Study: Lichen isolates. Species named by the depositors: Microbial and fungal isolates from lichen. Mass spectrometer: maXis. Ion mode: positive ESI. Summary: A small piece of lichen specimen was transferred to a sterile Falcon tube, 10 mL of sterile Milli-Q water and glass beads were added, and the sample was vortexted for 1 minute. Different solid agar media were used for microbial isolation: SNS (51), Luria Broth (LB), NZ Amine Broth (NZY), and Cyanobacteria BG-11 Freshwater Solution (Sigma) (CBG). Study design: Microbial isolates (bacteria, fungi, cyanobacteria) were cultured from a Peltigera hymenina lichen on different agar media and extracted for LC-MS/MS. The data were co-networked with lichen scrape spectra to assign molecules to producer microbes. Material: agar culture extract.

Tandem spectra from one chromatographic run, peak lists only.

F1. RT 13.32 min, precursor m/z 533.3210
> 128.065: 6
> 206.038: 5
> 239.134: 5
> 241.757: 6
> 244.084: 5
> 258.065: 5
> 298.280: 5
> 302.727: 7
> 309.083: 6
> 408.250: 12
> 434.230: 8
> 451.195: 6
> 456.236: 6
> 460.208: 8
> 472.118: 6
> 477.239: 7
> 488.272: 8
> 513.245: 6
> 515.250: 100
> 516.255: 33
> 521.738: 8
> 531.245: 8

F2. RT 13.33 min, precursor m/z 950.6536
> 139.084: 3
> 140.815: 3
> 207.216: 3
> 216.061: 6
> 268.259: 5
> 269.261: 3
> 299.257: 57
> 300.264: 9
> 420.205: 3
> 422.269: 9
> 423.276: 4
> 425.522: 3
> 437.193: 15
> 438.199: 5
> 440.278: 100
> 440.420: 4
> 441.278: 26
> 442.283: 11
> 452.278: 5
> 462.257: 4
> 515.245: 3
> 533.260: 5

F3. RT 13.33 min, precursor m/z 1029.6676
> 206.055: 3
> 371.711: 3
> 433.254: 4
> 486.294: 3
> 501.270: 11
> 502.269: 4
> 513.288: 6
> 515.250: 46
> 516.251: 18
> 517.253: 6
> 519.283: 100
> 520.286: 42
> 521.290: 9
> 522.300: 4
> 533.261: 52
> 534.265: 15
> 535.268: 4
> 551.280: 5
> 1025.520: 8
> 1026.522: 7
> 1027.525: 10
> 1027.581: 4

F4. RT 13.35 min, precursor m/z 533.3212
> 156.134: 9
> 206.045: 21
> 318.275: 11
> 408.249: 28
> 409.255: 12
> 420.209: 10
> 438.245: 9
> 439.152: 9
> 469.798: 11
> 475.101: 9
> 478.239: 10
> 486.232: 18
> 487.250: 13
> 497.250: 18
> 502.177: 8
> 512.731: 8
> 515.251: 100
> 516.254: 60
> 517.258: 12
> 521.742: 8
> 527.614: 9
> 531.246: 12

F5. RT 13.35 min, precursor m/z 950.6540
> 278.952: 2
> 284.830: 2
> 299.257: 32
> 300.263: 9
> 301.260: 3
> 368.911: 2
> 378.959: 2
> 379.227: 5
> 408.091: 2
> 422.266: 8
> 423.263: 2
> 424.282: 2
> 437.191: 16
> 438.196: 3
> 440.277: 100
> 441.279: 29
> 442.280: 5
> 487.264: 2
> 515.252: 3
> 533.263: 5

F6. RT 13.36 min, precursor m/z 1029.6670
> 205.065: 6
> 253.814: 5
> 494.267: 10
> 494.593: 6
> 501.269: 16
> 511.283: 7
> 512.262: 7
> 515.251: 46
> 516.258: 27
> 517.256: 6
> 519.284: 100
> 519.703: 6
> 520.284: 36
> 521.288: 17
> 527.779: 6
> 533.260: 67
> 534.264: 32
> 535.282: 6
> 555.240: 7
> 1025.516: 7
> 1026.525: 7
> 1027.528: 7

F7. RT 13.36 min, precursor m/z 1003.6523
> 139.085: 13
> 269.193: 12
> 281.185: 10
> 299.191: 13
> 299.263: 10
> 323.201: 13
> 403.876: 10
> 446.262: 10
> 461.278: 31
> 475.254: 20
> 476.261: 11
> 479.292: 41
> 480.302: 10
> 493.269: 62
> 494.270: 21
> 495.284: 11
> 497.301: 100
> 498.305: 25
> 511.282: 61
> 512.285: 18
> 513.278: 12
> 688.196: 9

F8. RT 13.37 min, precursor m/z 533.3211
> 109.099: 10
> 153.068: 10
> 190.021: 10
> 237.987: 12
> 408.242: 34
> 409.247: 15
> 416.960: 10
> 455.256: 12
> 477.239: 21
> 487.264: 13
> 497.240: 21
> 498.229: 18
> 505.264: 12
> 511.285: 12
> 515.253: 100
> 516.252: 53
> 517.254: 21
> 518.090: 13
> 518.267: 11
> 521.745: 27
> 524.766: 10
> 531.245: 18

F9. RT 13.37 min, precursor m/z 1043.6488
> 515.250: 4
> 516.248: 3
> 517.256: 3
> 533.261: 100
> 534.265: 29
> 535.270: 8
> 536.273: 2

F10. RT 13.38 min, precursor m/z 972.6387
> 146.001: 6
> 169.893: 6
> 212.063: 5
> 216.919: 8
> 299.281: 10
> 337.756: 6
> 401.200: 9
> 409.488: 8
> 411.980: 7
> 419.216: 40
> 420.219: 9
> 440.283: 6
> 462.177: 6
> 462.257: 100
> 463.262: 37
> 464.269: 10
> 491.151: 6
> 533.259: 9
> 555.244: 8
> 556.263: 7
> 583.273: 8
> 859.117: 6

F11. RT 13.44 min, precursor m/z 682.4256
> 294.131: 8
> 312.139: 29
> 349.169: 13
> 387.203: 6
> 411.209: 37
> 412.217: 10
> 421.192: 19
> 422.205: 7
> 483.237: 7
> 511.263: 40
> 512.269: 8
> 564.329: 7
> 583.313: 6
> 608.738: 6
> 610.332: 100
> 611.335: 32
> 612.338: 12
> 613.338: 10
> 631.265: 7
> 644.796: 6
> 667.669: 7
> 679.842: 6

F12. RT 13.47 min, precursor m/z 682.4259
> 250.104: 4
> 312.141: 28
> 313.142: 8
> 349.170: 4
> 411.210: 66
> 412.212: 18
> 413.212: 5
> 421.195: 10
> 483.233: 5
> 492.270: 5
> 510.283: 4
> 511.261: 50
> 512.264: 12
> 564.327: 11
> 582.298: 5
> 610.328: 100
> 611.333: 34
> 612.338: 12

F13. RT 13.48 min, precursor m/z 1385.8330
> 256.932: 9
> 279.152: 9
> 539.271: 8
> 632.317: 18
> 664.206: 10
> 682.326: 8
> 699.348: 8
> 704.072: 9
> 704.336: 100
> 705.347: 30
> 706.347: 13
> 775.217: 9
> 1245.518: 9
> 1317.491: 9

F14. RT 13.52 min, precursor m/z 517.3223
> 152.072: 31
> 162.086: 26
> 167.034: 33
> 176.057: 29
> 188.035: 25
> 192.060: 30
> 194.098: 25
> 207.076: 27
> 213.169: 25
> 311.095: 26
> 420.875: 27
> 457.232: 32
> 463.235: 28
> 471.098: 25
> 473.276: 74
> 496.288: 32
> 499.256: 100
> 500.262: 47
> 501.162: 25
> 502.287: 38
> 515.252: 52
> 515.304: 34

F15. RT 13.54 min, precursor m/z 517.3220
> 141.982: 32
> 194.117: 32
> 231.035: 35
> 239.094: 32
> 241.114: 30
> 285.120: 31
> 299.095: 31
> 315.937: 30
> 356.691: 36
> 400.441: 30
> 405.243: 33
> 436.359: 39
> 455.400: 31
> 458.224: 36
> 473.277: 84
> 474.285: 43
> 499.259: 100
> 500.266: 83
> 505.730: 32
> 514.291: 46
> 515.252: 51
> 515.363: 41

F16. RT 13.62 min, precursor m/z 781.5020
> 162.086: 30
> 321.133: 44
> 372.106: 27
> 411.092: 38
> 411.206: 47
> 421.178: 49
> 437.194: 29
> 459.276: 26
> 477.255: 29
> 534.931: 26
> 555.216: 27
> 555.259: 30
> 582.302: 71
> 583.311: 52
> 586.184: 29
> 590.350: 26
> 661.172: 26
> 681.941: 29
> 682.345: 100
> 683.366: 68
> 716.759: 27
> 767.698: 26

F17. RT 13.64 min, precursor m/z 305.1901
> 115.936: 47
> 142.050: 54
> 170.101: 56
> 176.012: 73
> 187.070: 50
> 188.102: 100
> 188.138: 70
> 189.113: 89
> 207.007: 67
> 208.991: 56
> 239.156: 80
> 245.139: 60
> 263.087: 52
> 263.998: 52
> 269.099: 69
> 271.983: 50
> 277.011: 56
> 286.259: 50
> 301.336: 55
> 302.204: 50
> 302.931: 69
> 303.139: 51

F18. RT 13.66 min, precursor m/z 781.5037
> 365.125: 24
> 412.211: 25
> 437.190: 22
> 457.142: 24
> 483.203: 32
> 484.231: 32
> 507.333: 26
> 509.223: 25
> 520.267: 32
> 534.255: 23
> 565.218: 23
> 582.298: 100
> 582.678: 27
> 610.349: 22
> 617.949: 22
> 682.347: 98
> 683.324: 22
> 683.389: 23
> 683.840: 21
> 698.675: 24
> 763.315: 24
> 779.384: 21

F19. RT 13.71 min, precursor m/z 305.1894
> 97.983: 33
> 104.027: 29
> 141.868: 38
> 149.023: 39
> 162.025: 46
> 162.088: 78
> 187.127: 33
> 220.907: 35
> 222.050: 40
> 227.144: 37
> 242.067: 33
> 245.093: 42
> 259.128: 40
> 260.010: 36
> 263.119: 41
> 270.123: 36
> 271.984: 29
> 273.098: 32
> 274.107: 36
> 288.132: 31
> 289.132: 100
> 302.219: 40

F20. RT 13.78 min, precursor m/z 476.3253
> 120.968: 66
> 127.860: 21
> 138.967: 20
> 161.132: 21
> 164.010: 91
> 173.095: 21
> 181.159: 23
> 257.247: 24
> 275.263: 22
> 276.264: 23
> 313.271: 66
> 314.281: 22
> 322.187: 22
> 336.259: 26
> 337.271: 24
> 415.285: 24
> 421.174: 22
> 433.234: 100
> 434.237: 29
> 435.246: 22
> 461.431: 33
> 473.209: 29

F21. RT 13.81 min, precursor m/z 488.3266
> 120.965: 11
> 135.117: 8
> 137.146: 8
> 146.001: 11
> 147.095: 8
> 149.132: 10
> 164.007: 12
> 176.992: 20
> 195.001: 29
> 195.023: 12
> 292.915: 11
> 317.946: 8
> 325.274: 97
> 326.272: 21
> 327.679: 8
> 335.956: 10
> 377.146: 8
> 415.353: 9
> 427.217: 54
> 428.222: 10
> 445.230: 100
> 446.238: 22

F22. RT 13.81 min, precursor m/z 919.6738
> 251.235: 10
> 313.275: 54
> 314.272: 11
> 315.283: 11
> 325.266: 37
> 340.293: 11
> 402.296: 10
> 415.203: 9
> 448.272: 9
> 454.293: 100
> 466.290: 69
> 467.303: 12
> 468.304: 10
> 488.276: 11
> 565.971: 10
> 583.020: 10
> 637.225: 10
> 727.802: 12
> 739.229: 11
> 744.346: 12
> 779.814: 10
> 789.984: 12

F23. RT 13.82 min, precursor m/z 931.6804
> 142.025: 6
> 216.061: 7
> 216.082: 6
> 217.060: 6
> 294.273: 6
> 324.183: 6
> 325.275: 52
> 326.276: 11
> 327.291: 5
> 395.028: 6
> 405.960: 6
> 448.288: 11
> 449.288: 9
> 453.885: 8
> 461.271: 7
> 466.213: 5
> 466.291: 100
> 467.294: 29
> 468.304: 20
> 477.290: 5
> 627.970: 6
> 797.239: 6

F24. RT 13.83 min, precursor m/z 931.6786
> 124.018: 6
> 155.018: 6
> 198.078: 5
> 216.063: 15
> 251.234: 5
> 294.282: 11
> 313.720: 8
> 325.271: 37
> 326.277: 19
> 327.280: 7
> 331.274: 5
> 336.898: 6
> 368.064: 5
> 405.240: 6
> 448.276: 7
> 449.288: 6
> 466.293: 100
> 467.294: 35
> 468.301: 6
> 599.089: 5
> 885.227: 5
> 929.643: 6

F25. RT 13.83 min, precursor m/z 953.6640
> 210.020: 8
> 242.216: 9
> 248.084: 9
> 322.137: 8
> 325.277: 13
> 372.910: 8
> 409.010: 8
> 427.213: 20
> 445.233: 53
> 445.314: 8
> 446.238: 19
> 452.203: 8
> 466.288: 15
> 476.268: 9
> 488.275: 100
> 489.278: 48
> 493.277: 8
> 511.278: 9
> 531.986: 8
> 664.213: 12
> 808.540: 7
> 864.152: 9

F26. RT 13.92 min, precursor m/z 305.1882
> 98.958: 18
> 122.058: 17
> 134.109: 17
> 135.086: 18
> 164.020: 21
> 193.134: 18
> 202.228: 16
> 204.074: 21
> 208.203: 16
> 218.885: 17
> 221.081: 16
> 222.970: 19
> 237.221: 16
> 248.039: 19
> 249.090: 16
> 262.864: 19
> 265.111: 19
> 267.863: 18
> 268.235: 24
> 285.103: 16
> 302.069: 19
> 303.136: 100

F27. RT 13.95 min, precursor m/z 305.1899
> 146.056: 15
> 148.862: 15
> 172.126: 21
> 172.913: 15
> 181.014: 17
> 216.155: 15
> 227.135: 17
> 236.865: 21
> 238.113: 17
> 245.145: 14
> 251.238: 17
> 261.115: 13
> 265.124: 13
> 267.157: 16
> 272.009: 15
> 273.192: 13
> 275.255: 20
> 278.096: 14
> 303.063: 14
> 303.140: 100

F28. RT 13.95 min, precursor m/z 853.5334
> 422.346: 49
> 429.220: 52
> 466.268: 53
> 466.315: 51
> 488.284: 78
> 497.732: 51
> 510.241: 51
> 510.289: 53
> 536.313: 53
> 540.247: 55
> 541.266: 51
> 582.286: 49
> 583.310: 84
> 616.253: 53
> 638.018: 51
> 718.146: 53
> 781.007: 52
> 781.417: 77
> 781.433: 100
> 782.434: 71
> 850.464: 52
> 851.004: 49

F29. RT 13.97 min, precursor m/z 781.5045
> 294.127: 7
> 312.139: 8
> 393.203: 5
> 411.208: 19
> 412.210: 13
> 465.217: 7
> 466.306: 6
> 510.259: 5
> 511.260: 14
> 520.255: 7
> 564.288: 5
> 566.287: 5
> 594.298: 4
> 610.328: 40
> 611.330: 18
> 681.217: 4
> 681.368: 5
> 682.349: 100
> 683.355: 41
> 684.359: 10
> 685.358: 9
> 709.348: 5

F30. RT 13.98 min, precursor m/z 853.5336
> 325.283: 14
> 411.217: 13
> 419.072: 18
> 419.969: 19
> 422.195: 17
> 437.169: 14
> 466.285: 18
> 483.232: 15
> 495.231: 14
> 510.260: 13
> 515.185: 15
> 543.179: 20
> 582.302: 21
> 665.350: 19
> 684.318: 14
> 757.164: 14
> 781.414: 100
> 781.735: 13
> 782.427: 27
> 783.431: 23
> 799.373: 13
> 809.596: 13

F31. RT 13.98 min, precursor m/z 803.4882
> 123.067: 21
> 125.044: 18
> 162.043: 18
> 198.074: 20
> 234.070: 18
> 366.198: 18
> 385.203: 17
> 415.192: 26
> 416.190: 18
> 418.172: 19
> 433.192: 100
> 434.182: 41
> 449.194: 17
> 458.841: 22
> 488.268: 22
> 564.320: 21
> 594.308: 17
> 604.287: 30
> 632.314: 42
> 638.913: 17
> 644.049: 17
> 803.492: 22

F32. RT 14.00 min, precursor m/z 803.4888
> 155.049: 42
> 179.176: 42
> 307.137: 34
> 313.289: 45
> 321.976: 47
> 346.206: 42
> 375.169: 40
> 401.154: 41
> 415.188: 73
> 433.195: 92
> 433.304: 41
> 434.189: 100
> 476.276: 58
> 557.527: 39
> 564.321: 80
> 592.320: 82
> 611.357: 48
> 632.315: 69
> 633.305: 87
> 634.321: 49
> 739.054: 37
> 801.897: 38

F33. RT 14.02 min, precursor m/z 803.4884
> 153.103: 18
> 216.071: 17
> 234.073: 29
> 291.181: 15
> 390.016: 17
> 433.190: 100
> 434.192: 28
> 437.192: 21
> 449.208: 16
> 454.271: 22
> 476.278: 25
> 491.660: 21
> 535.960: 19
> 555.261: 16
> 564.324: 40
> 565.341: 22
> 604.269: 26
> 632.314: 48
> 633.314: 18
> 633.368: 19
> 634.244: 17
> 680.240: 16

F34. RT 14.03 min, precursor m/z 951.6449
> 108.064: 7
> 123.116: 7
> 283.280: 12
> 296.815: 7
> 313.273: 74
> 314.277: 24
> 393.238: 12
> 433.242: 7
> 436.280: 8
> 437.209: 18
> 437.278: 11
> 438.209: 11
> 454.293: 100
> 455.297: 37
> 455.360: 11
> 456.291: 9
> 476.274: 15
> 477.288: 10
> 497.134: 7
> 498.258: 50
> 498.330: 8
> 499.252: 9

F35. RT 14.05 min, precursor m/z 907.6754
> 173.097: 3
> 216.068: 4
> 282.277: 7
> 282.351: 2
> 283.278: 3
> 305.852: 2
> 313.274: 58
> 314.280: 10
> 335.081: 3
> 393.237: 9
> 436.282: 8
> 437.273: 4
> 454.139: 2
> 454.293: 100
> 455.297: 36
> 456.302: 5
> 457.292: 3
> 727.769: 2

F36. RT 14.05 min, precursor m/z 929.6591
> 120.965: 4
> 195.000: 6
> 295.284: 5
> 313.270: 9
> 318.191: 6
> 322.190: 4
> 327.168: 6
> 335.245: 5
> 356.924: 5
> 415.218: 17
> 416.208: 4
> 433.114: 4
> 433.230: 62
> 433.293: 5
> 434.229: 11
> 437.196: 11
> 454.286: 7
> 476.274: 100
> 477.279: 25
> 488.259: 5
> 498.255: 6
> 590.851: 5

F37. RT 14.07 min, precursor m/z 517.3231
> 188.056: 18
> 242.104: 15
> 258.100: 17
> 302.290: 16
> 377.918: 20
> 391.710: 18
> 432.115: 18
> 449.518: 18
> 456.325: 17
> 460.795: 18
> 470.001: 19
> 471.253: 25
> 490.238: 17
> 499.255: 100
> 500.250: 44
> 500.493: 16
> 501.259: 20
> 514.106: 16
> 514.296: 52
> 515.126: 29
> 515.241: 17
> 517.326: 26

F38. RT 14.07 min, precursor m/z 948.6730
> 155.009: 3
> 216.065: 4
> 282.277: 4
> 283.282: 3
> 313.272: 42
> 314.275: 11
> 315.275: 2
> 393.239: 3
> 395.244: 2
> 433.238: 4
> 434.236: 3
> 436.281: 5
> 437.213: 2
> 437.281: 6
> 438.293: 2
> 454.291: 100
> 455.294: 26
> 456.300: 7
> 476.272: 3
> 477.276: 3
> 498.255: 6
> 539.257: 2

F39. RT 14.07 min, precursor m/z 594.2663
> 127.949: 32
> 208.005: 31
> 222.014: 31
> 224.062: 31
> 242.008: 38
> 244.018: 34
> 261.005: 38
> 279.172: 31
> 287.993: 33
> 309.976: 30
> 343.052: 39
> 410.987: 34
> 439.164: 38
> 480.199: 31
> 502.195: 46
> 503.154: 31
> 523.155: 33
> 548.185: 100
> 589.219: 32
> 591.313: 42
> 592.206: 73
> 592.330: 38

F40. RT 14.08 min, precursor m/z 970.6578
> 243.176: 4
> 301.879: 4
> 353.251: 5
> 369.236: 5
> 415.224: 10
> 431.772: 6
> 432.496: 5
> 433.232: 66
> 434.141: 5
> 434.233: 11
> 437.204: 5
> 454.290: 6
> 473.246: 5
> 475.232: 5
> 475.271: 4
> 476.275: 100
> 476.386: 7
> 477.276: 22
> 478.263: 4
> 478.293: 9
> 498.250: 8
> 790.826: 4

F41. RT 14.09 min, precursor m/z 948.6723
> 155.008: 4
> 214.228: 5
> 216.066: 4
> 264.732: 5
> 283.297: 4
> 302.868: 4
> 313.273: 37
> 314.276: 9
> 378.169: 4
> 379.827: 4
> 419.083: 4
> 436.278: 5
> 437.273: 4
> 448.986: 4
> 454.290: 100
> 454.880: 4
> 455.294: 35
> 456.297: 5
> 498.251: 4
> 540.260: 4
> 598.341: 4
> 677.721: 4

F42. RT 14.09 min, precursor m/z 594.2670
> 232.978: 38
> 234.268: 43
> 260.991: 60
> 279.022: 37
> 287.095: 37
> 297.012: 57
> 305.018: 39
> 319.999: 36
> 320.024: 38
> 322.046: 43
> 330.029: 100
> 369.151: 36
> 404.292: 41
> 408.026: 41
> 412.218: 37
> 413.043: 49
> 472.128: 43
> 495.296: 43
> 549.201: 38
> 587.221: 46
> 591.312: 54
> 592.310: 63

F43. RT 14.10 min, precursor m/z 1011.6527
> 328.168: 6
> 364.011: 6
> 369.251: 7
> 370.185: 6
> 379.158: 6
> 397.189: 6
> 437.219: 6
> 480.068: 7
> 498.255: 10
> 499.253: 7
> 513.312: 6
> 515.244: 10
> 515.799: 7
> 517.262: 100
> 518.270: 42
> 519.280: 16
> 539.238: 8
> 539.254: 8
> 540.244: 10
> 575.216: 7
> 855.671: 6
> 948.201: 7

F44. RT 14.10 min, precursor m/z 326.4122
> 103.076: 100
> 104.874: 52
> 184.198: 64
> 186.221: 90
> 192.103: 63
> 214.053: 47
> 217.969: 61
> 221.993: 69
> 227.867: 52
> 241.052: 70
> 245.987: 47
> 260.854: 47
> 263.910: 71
> 268.916: 60
> 269.180: 61
> 282.905: 61
> 283.176: 56
> 283.712: 56
> 285.283: 64
> 303.107: 66
> 306.018: 56
> 311.213: 50

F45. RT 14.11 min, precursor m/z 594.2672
> 285.052: 38
> 302.000: 39
> 353.049: 44
> 370.974: 32
> 465.073: 34
> 517.270: 35
> 531.167: 31
> 533.263: 55
> 534.275: 31
> 548.196: 38
> 549.223: 35
> 551.277: 33
> 552.206: 34
> 553.211: 35
> 569.208: 100
> 570.217: 57
> 571.185: 36
> 580.196: 38
> 591.315: 45
> 591.831: 35
> 592.199: 79
> 592.323: 35

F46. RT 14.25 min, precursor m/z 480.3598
> 98.984: 8
> 115.089: 9
> 120.965: 8
> 145.072: 10
> 154.057: 9
> 160.819: 9
> 171.141: 8
> 172.137: 8
> 221.093: 9
> 224.122: 8
> 225.140: 10
> 251.159: 8
> 253.172: 8
> 283.848: 8
> 321.328: 11
> 322.328: 16
> 339.289: 100
> 340.294: 31
> 405.366: 9
> 422.371: 9
> 423.374: 9
> 461.422: 20

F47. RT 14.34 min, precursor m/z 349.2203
> 105.038: 44
> 156.866: 44
> 202.030: 48
> 208.137: 46
> 235.126: 49
> 251.161: 92
> 256.785: 44
> 283.104: 49
> 289.148: 76
> 289.176: 55
> 293.112: 45
> 302.111: 65
> 307.158: 50
> 309.216: 52
> 311.955: 44
> 315.042: 45
> 320.114: 48
> 321.165: 47
> 333.287: 55
> 345.277: 61
> 347.129: 48
> 347.184: 100

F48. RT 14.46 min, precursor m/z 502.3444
> 146.000: 9
> 154.074: 6
> 164.006: 10
> 186.145: 6
> 195.002: 24
> 197.003: 6
> 298.311: 5
> 324.194: 6
> 339.290: 25
> 340.288: 10
> 343.970: 5
> 405.098: 5
> 441.240: 20
> 442.237: 10
> 444.432: 5
> 445.343: 5
> 457.159: 6
> 459.248: 100
> 460.254: 25
> 461.249: 7
> 475.068: 5
> 485.280: 6

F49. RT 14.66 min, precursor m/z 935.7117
> 145.101: 4
> 155.010: 7
> 204.222: 4
> 216.063: 9
> 296.297: 7
> 326.671: 4
> 327.288: 56
> 328.291: 7
> 329.291: 9
> 399.999: 4
> 407.254: 4
> 450.299: 11
> 452.296: 4
> 467.485: 4
> 468.309: 100
> 468.467: 4
> 469.312: 21
> 470.317: 6
> 471.307: 4
> 490.261: 4
> 589.308: 5
> 654.181: 4

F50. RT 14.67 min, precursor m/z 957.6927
> 164.008: 5
> 217.926: 7
> 265.034: 4
> 302.907: 5
> 327.283: 11
> 401.098: 5
> 429.245: 5
> 429.996: 5
> 447.244: 29
> 448.251: 14
> 468.306: 13
> 468.962: 5
> 471.176: 5
> 472.287: 7
> 490.289: 100
> 491.297: 17
> 492.298: 6
> 512.263: 7
> 777.191: 5
> 953.499: 8
> 954.504: 6
> 955.524: 5

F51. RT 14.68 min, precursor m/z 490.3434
> 120.965: 12
> 145.998: 5
> 164.017: 6
> 166.050: 6
> 176.989: 7
> 195.004: 30
> 202.010: 6
> 318.035: 6
> 327.288: 58
> 328.290: 15
> 329.294: 10
> 330.908: 6
> 359.387: 7
> 367.281: 10
> 368.278: 12
> 429.236: 29
> 430.241: 15
> 447.248: 100
> 448.246: 32
> 449.252: 10
> 467.890: 6
> 472.271: 7

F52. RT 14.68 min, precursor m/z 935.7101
> 105.022: 3
> 155.011: 4
> 201.131: 3
> 216.061: 7
> 218.072: 3
> 235.239: 3
> 276.108: 3
> 296.293: 5
> 315.179: 3
> 327.288: 45
> 328.293: 18
> 407.204: 3
> 407.259: 5
> 408.258: 6
> 450.296: 12
> 451.284: 5
> 468.250: 3
> 468.308: 100
> 468.768: 3
> 469.310: 25
> 470.308: 5
> 512.269: 3

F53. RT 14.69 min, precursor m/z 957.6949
> 68.035: 5
> 158.072: 4
> 173.091: 5
> 205.119: 5
> 226.943: 5
> 305.153: 5
> 327.289: 17
> 343.222: 5
> 355.286: 7
> 369.822: 5
> 429.233: 9
> 430.235: 6
> 447.244: 43
> 448.247: 10
> 455.748: 5
> 468.313: 5
> 486.734: 6
> 490.290: 100
> 491.295: 43
> 676.123: 6
> 953.479: 5
> 955.148: 5

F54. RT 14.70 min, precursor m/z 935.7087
> 128.148: 6
> 141.993: 6
> 216.061: 8
> 296.288: 8
> 313.952: 6
> 319.157: 6
> 326.146: 7
> 327.287: 49
> 328.291: 11
> 347.125: 5
> 350.250: 7
> 363.165: 6
> 407.255: 5
> 410.895: 6
> 435.407: 6
> 443.224: 6
> 450.298: 5
> 451.297: 6
> 466.289: 6
> 468.308: 100
> 469.309: 16
> 470.310: 7

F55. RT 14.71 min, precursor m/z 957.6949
> 146.119: 9
> 185.879: 10
> 317.953: 12
> 326.282: 8
> 327.292: 14
> 329.280: 9
> 379.995: 8
> 397.130: 9
> 429.240: 27
> 447.247: 40
> 448.246: 13
> 460.228: 8
> 468.305: 23
> 478.280: 9
> 480.310: 11
> 490.287: 100
> 491.289: 31
> 492.296: 14
> 493.297: 11
> 499.238: 8
> 534.241: 8
> 665.027: 10

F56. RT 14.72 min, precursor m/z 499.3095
> 159.014: 20
> 165.087: 17
> 173.094: 19
> 175.106: 23
> 199.143: 21
> 226.950: 35
> 326.959: 19
> 327.289: 29
> 362.922: 23
> 393.225: 19
> 411.165: 23
> 415.142: 21
> 431.669: 18
> 444.268: 20
> 459.253: 37
> 459.707: 19
> 479.288: 39
> 481.247: 22
> 495.281: 37
> 496.286: 100
> 497.296: 20
> 497.408: 20

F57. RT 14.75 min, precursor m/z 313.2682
> 93.104: 73
> 106.086: 60
> 109.101: 73
> 168.966: 55
> 171.005: 100
> 173.023: 64
> 178.076: 53
> 186.013: 73
> 189.013: 74
> 203.178: 63
> 223.167: 63
> 225.157: 63
> 235.028: 59
> 238.975: 60
> 251.049: 72
> 257.156: 60
> 271.163: 54
> 275.108: 67
> 278.033: 60
> 302.728: 55
> 311.197: 56

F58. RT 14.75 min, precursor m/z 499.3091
> 108.883: 60
> 139.087: 68
> 140.091: 49
> 145.058: 49
> 148.079: 52
> 157.094: 51
> 179.121: 55
> 224.113: 52
> 226.954: 51
> 228.144: 54
> 230.169: 49
> 282.145: 52
> 301.316: 48
> 309.161: 51
> 385.251: 62
> 421.213: 49
> 432.655: 51
> 460.255: 80
> 479.282: 100
> 480.294: 57
> 493.657: 57
> 497.303: 59

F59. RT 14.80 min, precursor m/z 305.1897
> 68.977: 45
> 77.103: 34
> 104.922: 51
> 117.978: 30
> 131.000: 34
> 149.032: 56
> 154.074: 40
> 162.910: 39
> 165.970: 38
> 169.885: 35
> 171.055: 53
> 174.106: 36
> 190.999: 39
> 197.934: 35
> 234.735: 41
> 248.061: 49
> 263.195: 100
> 271.990: 32
> 290.216: 35
> 302.932: 34
> 303.136: 35
> 303.191: 32

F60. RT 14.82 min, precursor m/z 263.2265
> 71.000: 2
> 127.109: 2
> 137.825: 3
> 138.937: 2
> 157.028: 3
> 175.986: 2
> 214.021: 2
> 220.058: 2
> 227.177: 2
> 240.089: 2
> 241.009: 2
> 243.885: 2
> 261.131: 100

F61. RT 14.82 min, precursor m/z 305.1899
> 88.025: 37
> 97.999: 29
> 121.002: 28
> 138.984: 39
> 151.092: 26
> 155.948: 28
> 169.010: 26
> 181.995: 22
> 187.907: 22
> 196.970: 31
> 197.784: 32
> 236.140: 27
> 239.214: 31
> 248.099: 23
> 248.952: 26
> 256.776: 24
> 259.196: 26
> 260.142: 22
> 263.196: 100
> 264.197: 28
> 270.279: 22
> 271.984: 23

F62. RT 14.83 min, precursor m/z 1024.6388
> 97.035: 33
> 135.000: 35
> 158.972: 37
> 163.088: 32
> 181.121: 28
> 309.188: 35
> 315.197: 32
> 343.217: 30
> 345.200: 30
> 365.226: 47
> 404.226: 31
> 479.159: 35
> 512.266: 28
> 554.721: 32
> 584.280: 30
> 698.360: 37
> 792.121: 30
> 853.440: 27
> 952.466: 62
> 952.516: 100
> 953.514: 72
> 954.519: 48

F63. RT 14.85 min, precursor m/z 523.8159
> 95.093: 38
> 132.004: 34
> 165.086: 56
> 217.108: 41
> 255.075: 34
> 302.132: 34
> 307.797: 36
> 383.187: 36
> 384.216: 34
> 391.030: 34
> 391.660: 34
> 392.726: 46
> 405.213: 35
> 426.221: 43
> 436.692: 36
> 459.367: 39
> 464.744: 34
> 484.275: 100
> 484.772: 39
> 487.735: 42
> 520.266: 34
> 520.746: 78
